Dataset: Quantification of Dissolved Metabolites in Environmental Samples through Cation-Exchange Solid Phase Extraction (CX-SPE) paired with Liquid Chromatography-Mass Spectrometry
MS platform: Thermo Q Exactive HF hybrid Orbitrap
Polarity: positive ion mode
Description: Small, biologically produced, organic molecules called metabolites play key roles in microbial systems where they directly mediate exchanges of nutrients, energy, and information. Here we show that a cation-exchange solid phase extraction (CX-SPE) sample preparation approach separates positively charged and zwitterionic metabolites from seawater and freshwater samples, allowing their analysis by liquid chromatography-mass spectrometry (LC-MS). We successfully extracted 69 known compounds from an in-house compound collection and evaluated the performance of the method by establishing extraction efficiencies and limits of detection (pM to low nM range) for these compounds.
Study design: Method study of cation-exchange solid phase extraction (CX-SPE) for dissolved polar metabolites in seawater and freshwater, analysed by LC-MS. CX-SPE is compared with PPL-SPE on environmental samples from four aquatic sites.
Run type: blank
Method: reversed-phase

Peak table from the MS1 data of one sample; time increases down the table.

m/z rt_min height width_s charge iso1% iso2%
159.149 8.10 1.2e5 4 - - -
242.118 8.11 4.5e4 28 - - -
156.991 8.11 1.3e5 11 - - -
172.038 8.12 1.5e5 366 - - -
284.128 8.12 9.9e4 12 - - -
321.112 8.12 5.2e4 3 - - -
94.546 8.12 1.1e5 6 - - -
336.160 8.12 7.7e4 5 - - -
616.146 8.12 5.0e4 2 - - -
183.140 8.13 5.5e4 12 - - -
152.039 8.14 3.9e4 82 - - -
403.082 8.15 4.5e4 10 - - -
102.092 8.15 1.9e5 5 - - -
209.077 8.15 1.2e5 16 - - -
285.138 8.15 1.2e5 36 - - -
229.144 8.16 9.6e4 3 - - -
222.530 8.16 5.6e4 6 - - -
223.163 8.17 8.9e4 47 - - -
283.142 8.18 1.5e5 39 - - -
94.546 8.18 1.1e5 5 - - -
315.149 8.18 9.6e4 7 - - -
181.090 8.18 1.6e5 31 2 19 -
227.203 8.18 5.9e4 12 - - -
111.522 8.19 4.6e4 7 - - -
267.207 8.20 7.2e4 15 - - -
160.577 8.20 4.0e4 16 - - -
124.041 8.21 1.3e5 6 - - -
311.137 8.21 1.0e5 38 - - -
142.123 8.21 5.5e4 16 - - -
226.193 8.21 5.3e4 26 - - -
167.549 8.24 1.4e5 12 2 25 -
156.991 8.25 1.3e5 7 - - -
183.989 8.26 4.8e4 24 - - -
183.140 8.26 5.6e4 15 - - -
247.178 8.26 4.6e4 22 - - -
238.159 8.26 4.4e4 19 - - -
209.077 8.27 1.1e5 2 - - -
448.249 8.27 8.2e4 4 1 36 -
184.030 8.27 3.8e4 33 - - -
199.988 8.28 1.9e5 5 - - -
124.041 8.28 1.3e5 21 - - -
371.233 8.28 8.7e4 5 - - -
186.185 8.28 6.5e4 4 - - -
421.049 8.29 9.0e4 5 - - -
102.027 8.29 7.2e4 5 - - -
229.076 8.29 5.1e4 4 - - -
220.070 8.30 5.4e4 3 - - -
470.233 8.30 5.3e4 6 - - -
227.203 8.30 6.6e4 5 - - -
277.180 8.31 5.5e4 5 - - -
143.107 8.31 4.2e4 3 - - -
181.014 8.32 4.4e4 4 - - -
156.991 8.32 1.4e5 28 - - -
257.168 8.33 1.1e5 19 - - -
222.528 8.33 6.8e4 14 - - -
102.092 8.33 1.7e5 6 - - -
460.195 8.33 8.6e4 12 - - -
341.244 8.35 8.1e4 9 - - -
125.045 8.35 5.3e4 48 - - -
350.175 8.36 7.4e4 6 - - -
275.164 8.37 1.5e5 6 1 25 -
392.134 8.37 2.4e5 6 - - -
412.068 8.38 7.5e4 5 - - -
237.091 8.38 7.4e4 6 - - -
397.090 8.38 7.0e4 6 - - -
420.166 8.39 1.4e5 5 - - -
314.139 8.39 5.2e4 5 - - -
393.138 8.39 4.4e4 5 - - -
199.988 8.40 2.1e5 20 - - -
209.077 8.40 1.0e5 11 - - -
342.134 8.40 6.0e4 6 - - -
102.092 8.40 1.6e5 2 - - -
367.212 8.40 3.8e4 5 - - -
257.081 8.41 3.8e4 11 - - -
129.128 8.42 1.0e5 3 - - -
209.060 8.42 4.6e4 4 - - -
252.244 8.43 1.4e5 12 - - -
315.159 8.43 5.2e4 3 - - -
111.117 8.43 5.0e4 3 - - -
193.159 8.43 1.2e5 9 1 17 -
165.068 8.43 1.2e5 441 - - -
211.169 8.44 1.2e5 9 - - -
528.131 8.44 6.8e4 5 1 45 -
102.092 8.44 1.7e5 1 - - -
175.148 8.44 7.5e4 9 - - -
442.202 8.44 6.6e4 5 - - -
195.115 8.45 4.0e4 10 - - -
102.041 8.45 6.2e4 2 - - -
229.180 8.46 7.4e4 6 - - -
174.602 8.46 7.2e4 6 - - -
274.257 8.46 7.0e4 7 - - -
95.086 8.46 6.8e4 10 - - -
109.102 8.46 6.4e4 11 - - -
179.143 8.46 4.6e4 4 - - -
354.170 8.47 5.3e4 5 - - -
251.181 8.48 5.0e4 9 - - -
319.133 8.48 1.1e5 5 - - -
470.233 8.48 6.9e4 7 - - -
175.112 8.48 4.1e4 18 - - -
183.989 8.49 4.1e4 4 - - -
